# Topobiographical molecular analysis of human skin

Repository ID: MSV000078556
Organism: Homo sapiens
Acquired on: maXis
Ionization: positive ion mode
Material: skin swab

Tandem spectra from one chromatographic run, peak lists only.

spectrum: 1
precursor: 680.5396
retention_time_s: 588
peaks:
  - [680.542, 96]
  - [379.246, 129]
  - [366.137, 264]
  - [365.135, 999]
  - [361.237, 123]
  - [338.105, 78]
  - [337.103, 476]
  - [297.167, 108]
  - [283.258, 63]
  - [272.200, 60]

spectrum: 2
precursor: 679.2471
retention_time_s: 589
peaks:
  - [677.607, 60]
  - [676.606, 47]
  - [379.245, 79]
  - [366.136, 192]
  - [365.134, 999]
  - [361.239, 74]
  - [338.108, 119]
  - [337.103, 549]
  - [284.267, 47]
  - [283.263, 108]

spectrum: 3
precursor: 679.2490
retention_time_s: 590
peaks:
  - [677.609, 56]
  - [677.456, 37]
  - [676.606, 46]
  - [379.250, 38]
  - [366.139, 215]
  - [365.136, 999]
  - [338.107, 127]
  - [337.103, 623]
  - [284.267, 31]
  - [283.261, 143]

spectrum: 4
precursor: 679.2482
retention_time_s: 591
peaks:
  - [677.610, 39]
  - [676.607, 80]
  - [676.511, 25]
  - [615.444, 23]
  - [366.139, 258]
  - [365.134, 999]
  - [338.109, 114]
  - [337.103, 617]
  - [284.263, 27]
  - [283.262, 86]

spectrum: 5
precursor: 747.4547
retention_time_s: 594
peaks:
  - [729.613, 55]
  - [339.103, 49]
  - [338.103, 256]
  - [337.920, 49]
  - [337.104, 999]
  - [336.932, 47]
  - [310.282, 57]
  - [309.281, 47]
  - [223.141, 49]
  - [100.087, 47]

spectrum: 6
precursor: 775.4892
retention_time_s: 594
peaks:
  - [773.565, 111]
  - [772.602, 65]
  - [405.313, 56]
  - [366.284, 58]
  - [366.136, 292]
  - [365.222, 63]
  - [365.135, 999]
  - [309.262, 60]
  - [229.135, 63]
  - [226.943, 60]

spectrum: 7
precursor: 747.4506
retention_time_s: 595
peaks:
  - [745.644, 102]
  - [646.820, 81]
  - [338.107, 108]
  - [337.103, 999]
  - [311.292, 105]
  - [309.274, 105]
  - [302.943, 72]
  - [222.105, 66]
  - [214.151, 66]
  - [133.084, 66]

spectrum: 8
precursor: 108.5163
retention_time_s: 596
peaks:
  - [100.009, 461]
  - [99.013, 999]
  - [98.959, 442]
  - [98.013, 711]
  - [90.004, 461]

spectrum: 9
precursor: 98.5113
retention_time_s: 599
peaks:
  - [90.002, 999]
  - [89.005, 583]

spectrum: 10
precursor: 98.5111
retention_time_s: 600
peaks:
  - [90.007, 999]
  - [88.001, 962]

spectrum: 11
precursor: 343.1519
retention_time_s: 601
peaks:
  - [312.716, 44]
  - [261.180, 38]
  - [256.004, 35]
  - [172.010, 32]
  - [164.078, 141]
  - [163.074, 999]
  - [135.005, 35]
  - [109.063, 34]
  - [106.037, 71]
  - [105.032, 355]
